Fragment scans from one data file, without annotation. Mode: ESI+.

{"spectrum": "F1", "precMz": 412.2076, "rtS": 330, "peaks": [[59.060, 16], [136.058, 8], [162.050, 7], [184.068, 100], [359.196, 7]]}

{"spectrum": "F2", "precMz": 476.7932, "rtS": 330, "peaks": [[44.049, 4], [67.054, 9], [79.055, 6], [81.072, 15], [93.071, 6], [95.085, 14], [96.087, 2], [107.082, 3], [109.101, 2], [121.103, 8], [135.118, 3], [335.261, 66], [336.264, 100]]}

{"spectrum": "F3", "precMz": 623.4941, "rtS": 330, "peaks": [[59.058, 15], [69.068, 6], [93.064, 7], [104.103, 7], [111.077, 7], [121.102, 15], [145.103, 15], [163.144, 7], [181.105, 6], [189.158, 7], [201.155, 7], [263.239, 7], [335.250, 6], [337.277, 30], [339.279, 49], [605.597, 6], [623.490, 100]]}

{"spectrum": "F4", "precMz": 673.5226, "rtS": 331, "peaks": [[206.192, 43], [506.502, 7], [514.466, 17], [514.501, 100], [532.460, 3], [532.496, 17], [532.518, 31], [655.503, 10]]}

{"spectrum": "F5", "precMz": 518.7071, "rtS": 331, "peaks": [[86.095, 8], [104.106, 25], [124.997, 3], [184.075, 100], [459.234, 2], [500.316, 4]]}

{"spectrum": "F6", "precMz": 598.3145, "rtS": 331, "peaks": [[55.055, 4], [67.052, 4], [73.047, 4], [91.056, 4], [96.094, 8], [119.086, 4], [182.090, 4], [233.217, 4], [262.030, 4], [262.050, 100], [294.951, 4], [314.282, 8], [342.013, 4], [440.128, 4], [492.351, 4], [510.379, 8], [522.335, 8], [540.302, 4]]}

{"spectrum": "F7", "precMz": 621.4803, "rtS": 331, "peaks": [[67.056, 16], [81.068, 8], [104.104, 8], [119.080, 8], [119.087, 24], [123.083, 8], [131.080, 8], [145.098, 8], [155.083, 8], [157.106, 8], [175.140, 8], [184.077, 33], [187.171, 7], [197.135, 8], [317.243, 8], [335.258, 24], [337.280, 47], [480.471, 16], [494.326, 16], [619.497, 8], [621.475, 41], [621.489, 100]]}

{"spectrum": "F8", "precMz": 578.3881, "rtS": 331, "peaks": [[104.106, 22], [184.073, 82], [502.328, 10], [520.340, 100]]}

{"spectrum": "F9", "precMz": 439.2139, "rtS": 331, "peaks": [[59.059, 100], [89.056, 11], [113.136, 9]]}

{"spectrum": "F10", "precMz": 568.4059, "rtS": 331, "peaks": [[104.110, 46], [184.071, 100], [369.316, 5], [369.330, 11], [453.248, 5], [492.351, 16], [496.305, 5], [496.340, 22], [510.321, 22], [510.356, 88], [510.394, 22]]}

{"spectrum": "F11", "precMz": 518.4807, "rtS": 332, "peaks": [[86.094, 4], [104.107, 23], [184.073, 100], [500.306, 3], [500.472, 3]]}

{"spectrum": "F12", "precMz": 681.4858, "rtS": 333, "peaks": [[164.002, 7], [164.009, 29], [518.486, 14], [522.461, 14], [536.494, 22], [539.527, 14], [540.472, 100], [540.511, 22], [551.297, 6], [558.487, 22], [620.455, 14], [638.395, 7], [638.449, 77]]}

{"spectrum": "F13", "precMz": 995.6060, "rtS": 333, "peaks": [[494.308, 4], [518.294, 8], [518.313, 19], [520.337, 100], [542.296, 4], [542.309, 8], [544.327, 8], [587.522, 3], [977.492, 3]]}

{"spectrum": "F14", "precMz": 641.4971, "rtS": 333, "peaks": [[189.164, 2], [206.192, 89], [500.481, 100], [641.493, 2]]}

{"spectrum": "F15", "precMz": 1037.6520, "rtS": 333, "peaks": [[184.073, 2], [518.314, 6], [520.299, 1], [520.343, 6], [534.365, 1], [542.326, 1], [621.430, 1], [1015.664, 5], [1015.705, 6], [1037.656, 100]]}

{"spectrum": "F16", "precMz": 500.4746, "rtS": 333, "peaks": [[93.066, 8], [115.053, 4], [119.082, 8], [164.008, 8], [184.070, 8], [186.070, 8], [206.189, 100], [337.272, 12], [359.256, 20], [439.186, 3], [457.229, 12], [500.477, 54]]}

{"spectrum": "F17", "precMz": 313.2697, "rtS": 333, "peaks": [[43.052, 20], [55.054, 40], [57.069, 40], [67.049, 17], [72.026, 17], [83.086, 20], [87.042, 20], [91.055, 100], [97.096, 17], [123.055, 20], [136.062, 20], [149.009, 20]]}

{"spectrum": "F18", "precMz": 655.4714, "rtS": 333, "peaks": [[163.998, 3], [164.003, 13], [206.194, 5], [208.205, 8], [474.471, 58], [484.453, 2], [492.479, 86], [514.422, 8], [514.460, 34], [520.359, 3], [532.473, 5], [572.453, 8], [610.527, 2], [612.407, 18], [612.441, 23], [615.479, 8], [655.481, 100]]}

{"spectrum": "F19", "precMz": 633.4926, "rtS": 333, "peaks": [[208.207, 15], [308.286, 3], [474.456, 24], [492.476, 100], [572.433, 4], [599.503, 3], [615.476, 4]]}

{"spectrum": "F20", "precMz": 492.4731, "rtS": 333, "peaks": [[57.069, 9], [69.069, 21], [93.068, 10], [109.101, 10], [179.978, 9], [184.069, 95], [197.023, 9], [269.174, 9], [308.286, 41], [309.250, 9], [338.317, 9], [377.244, 9], [472.996, 9], [474.462, 100], [474.511, 21], [492.470, 31]]}

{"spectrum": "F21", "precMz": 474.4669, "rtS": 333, "peaks": [[81.071, 5], [93.069, 10], [107.080, 5], [117.066, 4], [120.966, 36], [164.007, 10], [208.205, 26], [308.301, 10], [311.254, 59], [333.233, 10], [431.205, 21], [431.228, 16], [474.462, 100]]}

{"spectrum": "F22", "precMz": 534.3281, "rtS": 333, "peaks": [[59.061, 3], [86.095, 39], [162.954, 100], [184.069, 20], [313.274, 8], [475.198, 12], [475.219, 77]]}

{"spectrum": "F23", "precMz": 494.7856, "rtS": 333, "peaks": [[86.096, 6], [104.107, 5], [124.997, 3], [184.073, 100], [185.076, 12]]}

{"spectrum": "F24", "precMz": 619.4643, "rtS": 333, "peaks": [[67.055, 4], [81.068, 4], [81.073, 18], [91.050, 4], [93.068, 18], [95.086, 13], [105.067, 9], [107.084, 13], [117.069, 4], [121.101, 13], [129.065, 4], [129.068, 4], [133.101, 4], [145.100, 4], [147.120, 9], [149.134, 9], [159.115, 9], [185.131, 9], [261.223, 9], [335.259, 74], [601.535, 9], [619.460, 100]]}

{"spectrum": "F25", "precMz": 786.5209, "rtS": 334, "peaks": [[601.518, 100]]}

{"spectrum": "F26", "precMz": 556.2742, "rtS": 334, "peaks": [[72.080, 2], [86.094, 15], [100.081, 2], [162.956, 62], [184.071, 71], [185.081, 27], [186.077, 10], [313.271, 2], [327.197, 2], [335.266, 10], [480.355, 2], [494.324, 10], [497.210, 100], [497.347, 10], [498.355, 19], [556.274, 31]]}

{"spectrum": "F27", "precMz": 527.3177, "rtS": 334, "peaks": [[104.105, 30], [184.068, 100], [185.072, 4], [313.278, 3], [469.308, 3], [478.337, 15], [480.315, 3], [496.337, 11], [509.302, 3]]}

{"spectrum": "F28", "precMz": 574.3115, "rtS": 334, "peaks": [[85.102, 4], [104.108, 15], [173.049, 4], [262.050, 100], [427.306, 4], [510.350, 4], [532.388, 4], [556.316, 10], [574.319, 34]]}

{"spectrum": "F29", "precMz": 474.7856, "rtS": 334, "peaks": [[146.067, 43], [164.009, 100], [253.012, 43], [311.255, 100], [334.231, 100], [432.211, 100]]}

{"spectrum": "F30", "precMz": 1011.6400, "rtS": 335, "peaks": [[184.077, 3], [494.309, 2], [494.327, 6], [518.330, 5], [989.641, 3], [989.677, 3], [1008.400, 1], [1011.636, 100]]}
